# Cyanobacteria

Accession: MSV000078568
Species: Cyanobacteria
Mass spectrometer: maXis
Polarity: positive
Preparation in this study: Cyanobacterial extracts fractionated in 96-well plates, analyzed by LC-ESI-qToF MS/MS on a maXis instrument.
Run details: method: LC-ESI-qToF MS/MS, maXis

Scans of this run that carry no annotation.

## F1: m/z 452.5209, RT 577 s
strong (>30%): 449.676 394.025 370.982 356.066 259.144 227.055 159.041

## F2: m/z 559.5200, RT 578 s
strong (>30%): 557.629 557.574 557.509 540.577 460.499 352.991 275.182 227.004 216.975
medium (5-30%): 556.474 488.981 336.366 293.199 205.134

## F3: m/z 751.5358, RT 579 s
strong (>30%): 711.544 710.549 709.551
medium (5-30%): 749.886 747.717 712.555 694.521 523.721 497.513 461.426 431.013 365.303 244.000 227.004

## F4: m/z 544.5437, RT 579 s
strong (>30%): 542.604 542.555 542.265 498.917 487.381 481.318 477.482 268.330 267.184 244.004 242.978 227.007 193.064 145.135

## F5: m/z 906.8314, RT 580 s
strong (>30%): 838.489 837.477 702.861 362.927 226.952
medium (5-30%): 840.476 839.489 770.852 703.864 634.876 581.235 454.210 294.939 158.966

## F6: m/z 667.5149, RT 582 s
strong (>30%): 667.511
medium (5-30%): 601.390 529.023 510.548 462.845 430.915 363.929 362.927 351.731 294.984 278.950 226.951 158.964 137.029

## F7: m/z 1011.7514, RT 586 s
strong (>30%): 1011.752 226.951
medium (5-30%): 1009.699 1008.655 1007.646 986.650 757.529 736.533 643.396 430.912 347.177 346.210 294.932 242.289

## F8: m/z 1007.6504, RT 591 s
strong (>30%): 1007.639 886.559 841.560 815.550 755.507 709.328 702.861 683.336 538.251 537.244 430.912 362.925 226.952 158.963

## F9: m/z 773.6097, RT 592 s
strong (>30%): 773.606 226.952
medium (5-30%): 634.872 566.887 498.900 430.914 362.925
weak (<5%): 771.581 635.879 572.830 500.918 499.905 363.928 158.965

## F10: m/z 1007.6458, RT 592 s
strong (>30%): 1007.659 941.618 940.856 816.546 815.545 799.515 770.858 539.250 538.256 493.256 477.267 430.915 362.929 294.942

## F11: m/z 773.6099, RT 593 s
strong (>30%): 773.606
medium (5-30%): 634.884 566.893 498.902 432.923 430.915 362.926 226.951 158.965
weak (<5%): 499.896 438.285 431.918 294.936 244.177

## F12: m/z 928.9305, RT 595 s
strong (>30%): 467.536 466.534
medium (5-30%): 226.952 147.117
weak (<5%): 926.598 925.699 925.644 925.586 863.501 468.534 456.122 415.420 361.897 193.201

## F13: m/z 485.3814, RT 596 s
strong (>30%): 485.377
weak (<5%): 482.535 482.397 482.249 468.398 467.360 443.048 348.227 293.274 281.002 231.879 226.951 216.926 111.990

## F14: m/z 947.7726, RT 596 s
strong (>30%): 947.767 486.379 485.378
medium (5-30%): 944.616 943.696 884.908 861.483 503.387 487.382 362.917 226.951
weak (<5%): 437.190 277.145 207.103

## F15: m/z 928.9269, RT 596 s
strong (>30%): 467.536 466.533
medium (5-30%): 468.539 226.949
weak (<5%): 925.815 865.525 863.491 849.642 726.541 649.246 604.533 430.912 413.417 340.233

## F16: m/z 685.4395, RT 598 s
strong (>30%): 685.435
medium (5-30%): 619.397
weak (<5%): 665.462 650.946 617.432 404.095 388.842 340.908 278.183 248.942 227.073 158.963 142.938 140.186

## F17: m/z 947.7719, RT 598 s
strong (>30%): 947.772 486.383 485.377
medium (5-30%): 945.661 607.396 527.412 504.412 503.396 487.379 466.534 441.315 441.207 421.290 294.943

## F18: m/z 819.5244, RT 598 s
strong (>30%): 752.534 751.532
medium (5-30%): 817.508 773.511 753.688 753.542 752.383 616.404 497.300 496.292 495.308 434.904 353.265 226.952

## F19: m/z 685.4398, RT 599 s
strong (>30%): 685.436
medium (5-30%): 226.950
weak (<5%): 683.425 670.602 665.473 656.422 621.452 621.414 430.918 362.931 346.844 158.958 142.942 106.947

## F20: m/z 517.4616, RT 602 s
strong (>30%): 517.459
medium (5-30%): 515.560 515.352 514.394 482.822 448.899 447.892 377.947 362.927 310.802 279.283 243.937 229.859 226.954

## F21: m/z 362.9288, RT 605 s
strong (>30%): 226.952 158.964
medium (5-30%): 361.272 329.175 293.137 229.962 228.946 226.903 199.239
weak (<5%): 361.232 361.144 340.993 249.913 159.964

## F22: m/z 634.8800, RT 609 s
strong (>30%): 569.380 430.915 362.926 226.953 158.963
medium (5-30%): 632.423 631.502 631.451 498.907 431.918 379.257 294.945 227.950 159.966

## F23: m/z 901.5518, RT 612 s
strong (>30%): 901.544
medium (5-30%): 870.516 869.519 770.841 757.421 634.877 593.272 592.263 548.273 533.253 521.251 520.240 430.906 226.951

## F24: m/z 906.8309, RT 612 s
strong (>30%): 903.542 902.546 770.849 702.862 593.279 362.923 226.950
medium (5-30%): 634.873 595.280 591.259 566.884 521.248 430.912 294.937

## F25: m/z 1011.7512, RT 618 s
strong (>30%): 1011.746 1007.643 466.531
medium (5-30%): 1008.642 887.568 880.807 756.505 735.534 704.611 566.887 538.251 537.235 494.266 226.946

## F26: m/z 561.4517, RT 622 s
strong (>30%): 559.805 559.668 227.068
medium (5-30%): 559.416 519.501 517.140 483.200 427.449 408.078 403.978 363.104 321.268 237.295 148.192

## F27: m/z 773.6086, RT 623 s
strong (>30%): 704.976 499.157 431.135 363.112 227.068
medium (5-30%): 771.968 771.875 771.235 705.982 640.926 635.197 569.176 567.174 159.046

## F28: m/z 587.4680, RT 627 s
strong (>30%): 587.465
medium (5-30%): 585.722 585.484 585.394 584.351 547.821 497.702 454.978 450.823 379.923 362.927 227.953 226.949 142.936

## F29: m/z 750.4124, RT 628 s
strong (>30%): 747.850 746.854 711.376 710.379 709.378 685.442 226.950
medium (5-30%): 747.645 747.502 746.997 746.798 663.834 642.441 614.447

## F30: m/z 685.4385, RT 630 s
strong (>30%): 683.896 683.823 683.779 683.738 682.820 682.781 682.743 682.667 621.573 431.029 297.256 227.011 159.005 122.955

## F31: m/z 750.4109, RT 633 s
strong (>30%): 711.754 710.757 709.753
medium (5-30%): 712.753 693.712
weak (<5%): 713.760 695.711 694.713 653.658 431.132 228.077 227.068

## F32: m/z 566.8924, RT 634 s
strong (>30%): 431.138 363.113 227.070 159.045
medium (5-30%): 564.582 520.851 511.835 510.821 467.783 432.141 364.123 295.091 201.067 132.135

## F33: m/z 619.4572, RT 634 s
strong (>30%): 617.776 616.833 601.909 544.841 534.868 506.788 492.800 477.053 395.148 392.461 391.444 379.384 215.172 159.049

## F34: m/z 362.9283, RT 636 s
strong (>30%): 227.068 159.046
medium (5-30%): 361.326 360.443 297.318 163.156
weak (<5%): 342.346 323.270 266.290 228.073 227.113 166.145 161.852 161.050

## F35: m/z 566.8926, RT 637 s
strong (>30%): 431.136 363.114 227.068 159.044
medium (5-30%): 564.900 559.694 532.816 522.826 432.133 410.079 295.090 277.074 259.148 228.077

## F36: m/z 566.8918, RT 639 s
strong (>30%): 363.111 227.066 159.045
medium (5-30%): 559.162 521.863 499.155 466.776 432.138 431.131 364.122 295.091 277.280 228.074 211.098

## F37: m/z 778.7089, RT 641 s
strong (>30%): 776.999 776.071 775.817 775.001 754.244 722.896 646.801 641.757 474.323 431.130 325.719 287.348 227.069 202.207

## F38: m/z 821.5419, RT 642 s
strong (>30%): 753.933
medium (5-30%): 819.136 818.924 803.667 755.941 754.942 711.781 621.738 562.874 537.602 431.139 231.050 227.067 159.045

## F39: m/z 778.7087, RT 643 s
strong (>30%): 776.150 774.986 774.448 773.861 646.781 439.011 431.142 383.444 363.109 244.284 235.252 227.068 159.045 106.043

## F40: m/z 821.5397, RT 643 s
strong (>30%): 754.934 753.927
medium (5-30%): 819.980 756.934 756.016 755.943 755.770 621.728 592.787 482.676 431.152 363.104 352.372 227.002

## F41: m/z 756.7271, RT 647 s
strong (>30%): 754.551 753.551 738.705 712.386 711.385 264.268
medium (5-30%): 739.718 713.386 697.346 693.625 692.618 671.475 621.407 252.270

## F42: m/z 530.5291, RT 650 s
strong (>30%): 528.689 295.018 227.011 159.001
medium (5-30%): 527.620 527.487 527.451 519.113 499.039 431.451 431.023 368.979 363.042 218.982

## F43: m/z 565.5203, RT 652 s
strong (>30%): 565.521 362.928 226.952
medium (5-30%): 562.838 538.442 498.906 430.910 339.247 294.943 256.272 230.927 227.954 158.963 90.976

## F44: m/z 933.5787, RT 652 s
strong (>30%): 933.574 636.299 551.261 550.259 226.950
medium (5-30%): 665.307 655.347 637.300 623.295 605.273 574.258 561.250 549.249 430.910

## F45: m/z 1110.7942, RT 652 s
strong (>30%): 430.915 226.953
medium (5-30%): 1078.341 981.235 974.815 838.840 634.865 566.895 566.515 498.898 362.927 294.940 227.951 200.954

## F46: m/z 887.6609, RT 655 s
strong (>30%): 887.657 226.950
medium (5-30%): 885.743 885.658 883.599 873.619 503.336 477.275 463.262 430.918 265.144 264.169 244.108 158.961

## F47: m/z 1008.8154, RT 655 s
strong (>30%): 1006.642 963.657 885.535 818.564 815.547 778.711 363.926 226.952
medium (5-30%): 887.567 816.541 774.612 430.914 228.967 158.966

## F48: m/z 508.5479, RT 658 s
strong (>30%): 508.543
medium (5-30%): 256.265
weak (<5%): 505.844 492.309 441.303 437.227 430.515 371.156 354.371 284.291 257.269 254.284 226.953 106.951

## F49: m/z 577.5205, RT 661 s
strong (>30%): 577.514
medium (5-30%): 575.508 575.469
weak (<5%): 574.509 574.399 540.846 362.930 321.217 320.243 294.945 293.306 235.131 226.954 158.968

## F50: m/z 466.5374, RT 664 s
strong (>30%): 464.687 464.561 464.516 463.971 463.744 450.960 422.989 365.048 339.366 301.236 262.144 227.007 159.002

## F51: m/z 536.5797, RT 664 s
strong (>30%): 534.707 534.589 533.715 533.593 495.440 492.676 466.654 338.999 289.985 273.013 260.995 227.008

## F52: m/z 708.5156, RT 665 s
strong (>30%): 664.794 663.793 551.610 496.522 495.518 439.421
medium (5-30%): 706.922 687.788 665.800 608.703 607.698 552.625 441.448 227.067

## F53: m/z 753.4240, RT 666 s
strong (>30%): 711.745 686.788 685.785
medium (5-30%): 739.094 713.740 712.748 710.747 709.743 687.793 632.771 431.130 227.067 94.113
weak (<5%): 727.845

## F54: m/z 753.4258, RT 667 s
strong (>30%): 686.786 685.784
medium (5-30%): 740.094 739.087 712.746 711.739 710.745 709.743 703.794 688.801 687.787
weak (<5%): 727.820 713.748 497.560

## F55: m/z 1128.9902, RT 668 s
strong (>30%): 466.769
medium (5-30%): 1106.512 1012.265 907.274 616.945 468.781 467.773 466.842 431.132 380.087 363.113 278.806 271.334 227.065

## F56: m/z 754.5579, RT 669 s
strong (>30%): 739.091 686.788 685.785
medium (5-30%): 740.093 712.751 711.750 710.748 709.740 704.817 687.790 498.565 497.558 227.067 203.154

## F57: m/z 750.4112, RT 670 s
strong (>30%): 711.749 710.743 709.745 686.791 685.784
medium (5-30%): 712.743 709.509 695.715 653.644 498.569 497.561 380.113 254.246 159.037

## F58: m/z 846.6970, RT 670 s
strong (>30%): 780.100 779.100
medium (5-30%): 803.977 785.942 782.132 781.119 780.971 779.888 685.787 670.904 443.531 431.133 427.519 308.222

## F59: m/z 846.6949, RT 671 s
strong (>30%): 779.106
medium (5-30%): 845.143 844.141 781.113 780.953 780.895 780.104 779.973 536.775 448.128 431.142 273.326 227.067 146.194

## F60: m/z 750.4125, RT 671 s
strong (>30%): 711.744 710.745 709.746 685.786
medium (5-30%): 747.910 747.225 712.744 693.700 686.786 498.568 497.563 295.094 227.148 227.065
